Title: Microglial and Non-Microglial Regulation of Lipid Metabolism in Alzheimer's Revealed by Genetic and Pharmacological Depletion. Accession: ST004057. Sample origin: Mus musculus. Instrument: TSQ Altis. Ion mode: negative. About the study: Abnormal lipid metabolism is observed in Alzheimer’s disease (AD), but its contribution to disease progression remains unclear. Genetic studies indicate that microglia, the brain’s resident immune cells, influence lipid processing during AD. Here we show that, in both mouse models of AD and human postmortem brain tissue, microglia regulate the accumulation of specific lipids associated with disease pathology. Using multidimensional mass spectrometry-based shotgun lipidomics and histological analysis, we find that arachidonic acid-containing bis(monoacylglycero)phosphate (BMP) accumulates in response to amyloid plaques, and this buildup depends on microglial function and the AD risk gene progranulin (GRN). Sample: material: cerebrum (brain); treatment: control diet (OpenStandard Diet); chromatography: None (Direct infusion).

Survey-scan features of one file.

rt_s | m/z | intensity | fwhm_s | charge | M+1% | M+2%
15 | 731.9 | 1.6e4 | 8 | - | - | -
16 | 731.2 | 2.0e4 | 11 | - | - | -
16 | 583.7 | 1.6e4 | 9 | - | - | -
17 | 907.4 | 3.4e4 | 9 | 1 | 77 | -
17 | 796.3 | 2.8e4 | 8 | - | - | -
17 | 829.4 | 2.0e4 | 3 | - | - | -
17 | 776.2 | 1.9e4 | 8 | - | - | -
17 | 522.3 | 1.5e4 | 6 | - | - | -
17 | 703.1 | 1.5e4 | 5 | - | - | -
17 | 751.1 | 1.5e4 | 10 | - | - | -
17 | 550.3 | 1.3e4 | 8 | - | - | -
18 | 889.4 | 4.1e4 | 5 | - | - | -
18 | 975.1 | 3.0e4 | 6 | 1 | 67 | -
18 | 941.1 | 2.7e4 | 14 | - | - | -
18 | 927.4 | 2.7e4 | 11 | - | - | -
18 | 960.4 | 2.4e4 | 12 | - | - | -
19 | 986.7 | 5.5e4 | 13 | - | - | -
19 | 863.5 | 5.3e4 | 13 | - | - | -
19 | 732.9 | 4.0e4 | 12 | - | - | -
19 | 957.4 | 3.5e4 | 10 | 1 | 51 | -
19 | 691.0 | 3.0e4 | 5 | - | - | -
19 | 587.5 | 2.9e4 | 9 | - | - | -
19 | 994.8 | 2.8e4 | 7 | - | - | -
19 | 992.2 | 2.5e4 | 14 | - | - | -
19 | 851.3 | 2.4e4 | 8 | - | - | -
19 | 898.4 | 2.3e4 | 11 | - | - | -
19 | 924.0 | 2.3e4 | 16 | - | - | -
19 | 623.6 | 2.3e4 | 9 | - | - | -
19 | 895.2 | 2.3e4 | 16 | - | - | -
19 | 633.6 | 2.1e4 | 5 | - | - | -
19 | 504.1 | 1.7e4 | 10 | - | - | -
19 | 629.8 | 1.2e4 | 9 | - | - | -
20 | 701.7 | 6.3e4 | 6 | - | - | -
20 | 947.1 | 4.8e4 | 3 | - | - | -
20 | 990.3 | 4.3e4 | 10 | - | - | -
20 | 918.9 | 3.8e4 | 9 | - | - | -
20 | 981.8 | 3.5e4 | 4 | - | - | -
20 | 786.3 | 3.4e4 | 21 | - | - | -
20 | 932.1 | 3.0e4 | 11 | - | - | -
20 | 916.4 | 3.0e4 | 11 | - | - | -
20 | 988.6 | 2.7e4 | 14 | - | - | -
20 | 878.0 | 2.5e4 | 6 | - | - | -
20 | 675.1 | 1.9e4 | 20 | - | - | -
21 | 822.6 | 5.6e4 | 13 | - | - | -
21 | 620.0 | 4.8e4 | 7 | - | - | -
21 | 998.8 | 4.3e4 | 10 | - | - | -
21 | 621.4 | 4.2e4 | 30 | - | - | -
21 | 601.4 | 4.1e4 | 20 | - | - | -
21 | 703.7 | 4.0e4 | 5 | - | - | -
21 | 922.4 | 3.7e4 | 6 | - | - | -
21 | 868.5 | 3.7e4 | 11 | - | - | -
21 | 846.2 | 3.2e4 | 15 | - | - | -
21 | 537.1 | 3.2e4 | 14 | - | - | -
21 | 880.3 | 3.0e4 | 5 | - | - | -
21 | 901.6 | 3.0e4 | 16 | - | - | -
21 | 985.5 | 2.9e4 | 7 | - | - | -
21 | 574.2 | 2.8e4 | 9 | - | - | -
21 | 608.3 | 2.7e4 | 9 | - | - | -
21 | 711.7 | 2.7e4 | 6 | - | - | -
21 | 932.6 | 2.7e4 | 10 | - | - | -
21 | 637.0 | 2.1e4 | 6 | - | - | -
21 | 607.1 | 1.8e4 | 11 | - | - | -
22 | 725.4 | 7.2e4 | 37 | 1 | 52 | -
22 | 891.6 | 5.6e4 | 6 | - | - | -
22 | 861.5 | 5.4e4 | 10 | - | - | -
22 | 733.5 | 4.5e4 | 14 | - | - | -
22 | 817.9 | 4.3e4 | 7 | - | - | -
22 | 999.4 | 4.0e4 | 14 | - | - | -
22 | 615.4 | 3.9e4 | 10 | - | - | -
22 | 843.2 | 3.7e4 | 12 | - | - | -
22 | 713.4 | 3.6e4 | 17 | - | - | -
22 | 994.0 | 3.6e4 | 10 | - | - | -
22 | 760.1 | 3.4e4 | 5 | - | - | -
22 | 661.1 | 3.3e4 | 10 | - | - | -
22 | 650.3 | 3.2e4 | 7 | - | - | -
22 | 502.4 | 3.1e4 | 7 | - | - | -
22 | 895.7 | 2.8e4 | 8 | - | - | -
22 | 617.3 | 2.7e4 | 12 | - | - | -
22 | 589.9 | 2.6e4 | 5 | - | - | -
22 | 845.9 | 2.1e4 | 9 | - | - | -
23 | 951.4 | 5.3e4 | 30 | 1 | 57 | -
23 | 536.3 | 4.8e4 | 9 | - | - | -
23 | 871.5 | 4.2e4 | 16 | - | - | -
23 | 821.8 | 3.9e4 | 7 | - | - | -
23 | 958.5 | 3.7e4 | 7 | - | - | -
23 | 940.3 | 3.6e4 | 8 | - | - | -
23 | 945.5 | 3.6e4 | 18 | - | - | -
23 | 967.2 | 3.5e4 | 15 | - | - | -
23 | 982.7 | 3.4e4 | 9 | - | - | -
23 | 604.4 | 2.9e4 | 8 | - | - | -
23 | 655.6 | 2.9e4 | 7 | - | - | -
23 | 659.9 | 2.8e4 | 3 | - | - | -
23 | 955.7 | 2.0e4 | 12 | - | - | -
23 | 872.9 | 1.5e4 | 7 | - | - | -
24 | 760.6 | 6.6e4 | 8 | - | - | -
24 | 828.6 | 5.1e4 | 37 | - | - | -
24 | 802.5 | 4.4e4 | 11 | - | - | -
24 | 904.3 | 3.8e4 | 21 | 1 | 77 | -
24 | 950.3 | 3.7e4 | 11 | - | - | -
24 | 668.8 | 3.2e4 | 9 | - | - | -
24 | 803.8 | 3.1e4 | 11 | - | - | -
25 | 904.7 | 7.4e4 | 7 | - | - | -
25 | 783.7 | 5.7e4 | 8 | - | - | -
25 | 914.6 | 5.2e4 | 8 | 1 | 64 | -
25 | 725.7 | 5.2e4 | 8 | - | - | -
25 | 724.2 | 4.8e4 | 7 | - | - | -
25 | 736.7 | 4.5e4 | 9 | - | - | -
25 | 906.2 | 4.4e4 | 15 | - | - | -
25 | 831.0 | 4.3e4 | 11 | - | - | -
25 | 954.4 | 4.2e4 | 15 | - | - | -
25 | 819.7 | 4.1e4 | 30 | - | - | -
25 | 897.1 | 3.9e4 | 9 | - | - | -
25 | 657.2 | 3.9e4 | 14 | - | - | -
25 | 785.8 | 3.6e4 | 17 | - | - | -
25 | 517.4 | 3.4e4 | 10 | - | - | -
25 | 531.3 | 3.3e4 | 11 | - | - | -
25 | 981.3 | 3.3e4 | 16 | - | - | -
25 | 901.0 | 2.8e4 | 25 | - | - | -
25 | 855.8 | 2.8e4 | 10 | - | - | -
25 | 902.9 | 2.6e4 | 15 | - | - | -
25 | 956.9 | 2.3e4 | 7 | - | - | -
25 | 630.9 | 1.8e4 | 19 | - | - | -
25 | 651.9 | 1.7e4 | 8 | - | - | -
26 | 920.1 | 4.4e4 | 7 | - | - | -
26 | 925.1 | 4.1e4 | 6 | - | - | -
26 | 611.3 | 4.0e4 | 11 | - | - | -
26 | 676.2 | 4.0e4 | 6 | - | - | -
26 | 939.4 | 4.0e4 | 9 | - | - | -
26 | 913.0 | 3.6e4 | 7 | - | - | -
26 | 618.2 | 3.4e4 | 12 | - | - | -
26 | 944.8 | 3.2e4 | 10 | - | - | -
26 | 948.1 | 3.0e4 | 9 | - | - | -
26 | 937.3 | 2.9e4 | 19 | - | - | -
26 | 554.3 | 2.9e4 | 16 | - | - | -
27 | 824.3 | 6.0e4 | 4 | - | - | -
27 | 646.5 | 5.8e4 | 33 | - | - | -
27 | 969.4 | 4.5e4 | 17 | - | - | -
27 | 658.5 | 3.8e4 | 26 | - | - | -
27 | 621.1 | 3.5e4 | 8 | - | - | -
27 | 922.2 | 3.3e4 | 12 | - | - | -
27 | 573.2 | 3.2e4 | 15 | - | - | -
27 | 876.1 | 3.0e4 | 9 | - | - | -
27 | 628.8 | 2.4e4 | 7 | - | - | -
27 | 648.0 | 2.4e4 | 12 | - | - | -
27 | 878.0 | 2.4e4 | 7 | - | - | -
27 | 624.2 | 2.3e4 | 19 | - | - | -
28 | 507.3 | 4.9e4 | 21 | - | - | -
28 | 899.3 | 4.3e4 | 15 | - | - | -
28 | 653.4 | 4.3e4 | 12 | - | - | -
28 | 959.5 | 4.2e4 | 15 | - | - | -
28 | 689.4 | 4.1e4 | 12 | - | - | -
28 | 609.3 | 3.6e4 | 20 | - | - | -
28 | 638.4 | 3.5e4 | 8 | - | - | -
28 | 987.3 | 3.4e4 | 16 | - | - | -
28 | 943.0 | 3.3e4 | 11 | - | - | -
28 | 956.2 | 2.3e4 | 8 | - | - | -
28 | 918.7 | 2.2e4 | 10 | - | - | -
29 | 739.5 | 6.1e4 | 24 | - | - | -
29 | 805.3 | 5.4e4 | 14 | - | - | -
29 | 870.5 | 4.8e4 | 17 | - | - | -
29 | 940.6 | 4.5e4 | 15 | - | - | -
29 | 909.7 | 4.3e4 | 16 | - | - | -
29 | 989.4 | 3.7e4 | 29 | - | - | -
29 | 976.8 | 3.7e4 | 4 | - | - | -
29 | 919.4 | 3.2e4 | 21 | - | - | -
29 | 711.0 | 2.6e4 | 9 | - | - | -
29 | 588.7 | 2.4e4 | 6 | - | - | -
30 | 830.5 | 6.5e4 | 7 | - | - | -
30 | 814.9 | 5.7e4 | 24 | - | - | -
30 | 992.2 | 4.8e4 | 12 | 1 | 74 | -
30 | 910.5 | 4.2e4 | 18 | - | - | -
30 | 531.2 | 3.9e4 | 7 | - | - | -
30 | 668.4 | 3.3e4 | 12 | - | - | -
30 | 670.5 | 2.7e4 | 8 | - | - | -
31 | 905.7 | 5.6e4 | 32 | - | - | -
31 | 683.4 | 4.9e4 | 5 | - | - | -
31 | 991.6 | 3.8e4 | 12 | - | - | -
31 | 970.9 | 3.7e4 | 14 | - | - | -
31 | 680.7 | 3.6e4 | 8 | - | - | -
31 | 934.2 | 3.4e4 | 9 | - | - | -
31 | 566.9 | 3.1e4 | 13 | - | - | -
31 | 719.6 | 3.1e4 | 7 | - | - | -
31 | 936.0 | 3.0e4 | 13 | - | - | -
32 | 772.1 | 6.2e4 | 12 | - | - | -
32 | 798.0 | 6.2e4 | 9 | - | - | -
32 | 758.4 | 5.3e4 | 14 | - | - | -
32 | 880.9 | 5.1e4 | 13 | - | - | -
32 | 972.5 | 4.4e4 | 10 | - | - | -
32 | 949.3 | 4.3e4 | 18 | - | - | -
32 | 694.9 | 3.1e4 | 7 | - | - | -
33 | 706.4 | 4.4e4 | 20 | - | - | -
33 | 759.7 | 4.1e4 | 13 | - | - | -
33 | 977.4 | 4.0e4 | 16 | - | - | -
33 | 610.3 | 3.9e4 | 17 | - | - | -
33 | 965.8 | 3.7e4 | 34 | - | - | -
33 | 945.1 | 3.7e4 | 10 | - | - | -
33 | 971.5 | 3.5e4 | 39 | - | - | -
33 | 611.5 | 3.3e4 | 6 | - | - | -
33 | 911.4 | 3.2e4 | 28 | - | - | -
33 | 652.5 | 2.8e4 | 24 | - | - | -
33 | 851.1 | 2.7e4 | 8 | - | - | -
34 | 831.6 | 4.8e4 | 28 | - | - | -
34 | 986.6 | 4.8e4 | 7 | - | - | -
34 | 902.7 | 4.7e4 | 8 | - | - | -
34 | 770.4 | 4.0e4 | 12 | - | - | -
34 | 929.4 | 3.8e4 | 17 | - | - | -
34 | 819.3 | 3.7e4 | 7 | - | - | -
35 | 797.5 | 8.0e4 | 22 | - | - | -
35 | 781.4 | 5.3e4 | 24 | - | - | -
35 | 992.9 | 4.6e4 | 6 | - | - | -
35 | 689.5 | 4.5e4 | 24 | - | - | -
35 | 573.3 | 4.1e4 | 27 | - | - | -
35 | 955.4 | 4.0e4 | 17 | - | - | -
35 | 732.1 | 3.5e4 | 9 | - | - | -
35 | 931.5 | 3.5e4 | 20 | 1 | 80 | -
35 | 957.0 | 3.1e4 | 11 | - | - | -
35 | 962.9 | 3.1e4 | 12 | - | - | -
35 | 580.0 | 2.6e4 | 8 | - | - | -
36 | 944.4 | 6.0e4 | 16 | - | - | -
36 | 981.6 | 4.6e4 | 15 | - | - | -
36 | 736.0 | 4.2e4 | 8 | - | - | -
36 | 916.3 | 4.1e4 | 5 | - | - | -
36 | 637.7 | 3.3e4 | 7 | - | - | -
37 | 882.3 | 4.1e4 | 5 | - | - | -
37 | 875.5 | 4.0e4 | 16 | - | - | -
37 | 936.8 | 3.8e4 | 17 | - | - | -
37 | 921.2 | 3.5e4 | 10 | - | - | -
37 | 650.1 | 3.1e4 | 11 | - | - | -
37 | 635.9 | 2.6e4 | 8 | - | - | -
37 | 967.9 | 2.5e4 | 10 | - | - | -
38 | 743.5 | 6.9e4 | 21 | - | - | -
38 | 720.5 | 6.7e4 | 33 | - | - | -
38 | 950.5 | 5.3e4 | 8 | - | - | -
38 | 850.0 | 4.3e4 | 8 | - | - | -
38 | 928.7 | 3.5e4 | 16 | - | - | -
38 | 680.4 | 3.4e4 | 4 | - | - | -
39 | 817.6 | 5.8e4 | 35 | - | - | -
39 | 830.9 | 4.2e4 | 10 | - | - | -
39 | 984.9 | 4.0e4 | 6 | - | - | -
39 | 601.1 | 3.7e4 | 10 | - | - | -
39 | 902.1 | 3.6e4 | 19 | - | - | -
39 | 991.1 | 3.6e4 | 19 | - | - | -
39 | 856.1 | 3.6e4 | 14 | - | - | -
39 | 711.0 | 3.5e4 | 14 | - | - | -
40 | 655.4 | 4.6e4 | 35 | - | - | -
40 | 987.0 | 4.4e4 | 7 | - | - | -
40 | 674.8 | 4.1e4 | 10 | - | - | -
40 | 949.8 | 3.7e4 | 16 | - | - | -
40 | 972.0 | 3.3e4 | 11 | - | - | -
40 | 935.1 | 3.3e4 | 16 | - | - | -
40 | 933.7 | 3.1e4 | 17 | - | - | -
40 | 681.9 | 2.5e4 | 11 | - | - | -
41 | 566.3 | 5.0e4 | 7 | - | - | -
41 | 853.2 | 5.0e4 | 6 | - | - | -
41 | 878.9 | 4.9e4 | 5 | - | - | -
41 | 993.3 | 4.7e4 | 6 | - | - | -
41 | 536.3 | 4.7e4 | 24 | - | - | -
41 | 852.1 | 4.5e4 | 8 | - | - | -
41 | 572.3 | 4.5e4 | 25 | - | - | -
42 | 871.7 | 5.4e4 | 6 | - | - | -
42 | 535.3 | 4.8e4 | 28 | - | - | -
42 | 770.3 | 4.6e4 | 10 | - | - | -
42 | 976.8 | 3.6e4 | 10 | - | - | -
42 | 626.1 | 2.7e4 | 16 | - | - | -
42 | 537.9 | 2.2e4 | 10 | - | - | -
43 | 861.6 | 5.8e4 | 29 | - | - | -
43 | 915.9 | 4.6e4 | 13 | - | - | -
43 | 870.9 | 4.5e4 | 7 | - | - | -
43 | 923.1 | 3.8e4 | 10 | - | - | -
44 | 741.4 | 5.4e4 | 9 | - | - | -
44 | 736.8 | 4.6e4 | 14 | - | - | -
44 | 736.3 | 4.5e4 | 21 | - | - | -
44 | 969.4 | 4.2e4 | 13 | - | - | -
44 | 656.5 | 4.2e4 | 7 | - | - | -
44 | 937.6 | 4.1e4 | 20 | - | - | -
44 | 504.2 | 4.1e4 | 20 | - | - | -
44 | 897.9 | 3.8e4 | 8 | - | - | -
44 | 997.2 | 3.5e4 | 13 | - | - | -
44 | 939.7 | 3.5e4 | 17 | - | - | -
45 | 786.9 | 5.3e4 | 10 | - | - | -
45 | 651.4 | 4.7e4 | 25 | - | - | -
45 | 941.7 | 4.5e4 | 22 | - | - | -
45 | 954.2 | 4.0e4 | 17 | - | - | -
45 | 726.1 | 4.0e4 | 10 | - | - | -
45 | 815.9 | 3.5e4 | 7 | - | - | -
45 | 630.7 | 3.2e4 | 6 | - | - | -
45 | 916.4 | 3.1e4 | 5 | - | - | -
46 | 805.3 | 5.5e4 | 7 | - | - | -
46 | 870.5 | 5.1e4 | 10 | - | - | -
46 | 503.2 | 5.0e4 | 12 | - | - | -
46 | 894.5 | 4.9e4 | 21 | - | - | -
46 | 999.2 | 3.8e4 | 13 | - | - | -
46 | 918.3 | 3.8e4 | 29 | - | - | -
46 | 640.8 | 2.2e4 | 7 | - | - | -
47 | 811.1 | 8.6e4 | 8 | - | - | -
47 | 690.9 | 4.9e4 | 7 | - | - | -
47 | 974.8 | 4.4e4 | 20 | - | - | -
47 | 920.6 | 4.3e4 | 30 | - | - | -
47 | 693.0 | 4.3e4 | 8 | - | - | -
47 | 935.5 | 4.0e4 | 32 | - | - | -
47 | 526.3 | 4.0e4 | 21 | - | - | -
47 | 948.0 | 3.5e4 | 5 | - | - | -
47 | 896.0 | 3.0e4 | 13 | - | - | -
47 | 571.1 | 3.0e4 | 10 | - | - | -
47 | 646.0 | 2.2e4 | 11 | - | - | -
48 | 808.3 | 8.3e4 | 8 | - | - | -
48 | 918.7 | 5.1e4 | 13 | - | - | -
48 | 884.1 | 5.0e4 | 8 | - | - | -
48 | 982.6 | 5.0e4 | 15 | - | - | -
49 | 831.3 | 5.3e4 | 19 | - | - | -
49 | 710.5 | 4.6e4 | 33 | - | - | -
49 | 961.4 | 4.5e4 | 22 | - | - | -
49 | 950.0 | 4.4e4 | 13 | - | - | -
49 | 632.5 | 4.2e4 | 11 | - | - | -
49 | 992.5 | 3.5e4 | 32 | - | - | -
49 | 991.0 | 3.5e4 | 5 | - | - | -
49 | 901.7 | 3.3e4 | 12 | - | - | -
49 | 934.1 | 2.6e4 | 7 | - | - | -
50 | 994.8 | 5.1e4 | 13 | 1 | 88 | -
50 | 968.7 | 4.5e4 | 21 | - | - | -
50 | 928.4 | 3.6e4 | 6 | - | - | -
50 | 667.5 | 3.4e4 | 10 | - | - | -
50 | 987.0 | 3.3e4 | 5 | - | - | -
50 | 980.1 | 3.1e4 | 9 | - | - | -
50 | 629.5 | 2.7e4 | 7 | - | - | -
51 | 803.4 | 5.1e4 | 16 | - | - | -
51 | 711.4 | 4.7e4 | 8 | - | - | -
51 | 671.7 | 3.1e4 | 5 | - | - | -
52 | 760.9 | 7.2e4 | 12 | - | - | -
52 | 868.9 | 5.0e4 | 5 | - | - | -
52 | 965.4 | 4.8e4 | 19 | - | - | -
52 | 958.0 | 4.4e4 | 7 | - | - | -
52 | 939.0 | 4.4e4 | 11 | - | - | -
52 | 760.0 | 4.0e4 | 6 | - | - | -
52 | 707.1 | 3.3e4 | 6 | - | - | -
53 | 814.9 | 4.6e4 | 6 | - | - | -
53 | 657.6 | 4.0e4 | 6 | - | - | -
53 | 974.3 | 3.4e4 | 30 | - | - | -
53 | 606.0 | 3.1e4 | 5 | - | - | -
54 | 909.9 | 4.9e4 | 4 | - | - | -
54 | 975.9 | 3.8e4 | 8 | - | - | -
54 | 715.6 | 3.6e4 | 6 | - | - | -
55 | 735.5 | 5.5e4 | 40 | - | - | -
55 | 959.1 | 3.4e4 | 9 | 1 | 85 | -
56 | 944.7 | 4.4e4 | 22 | - | - | -
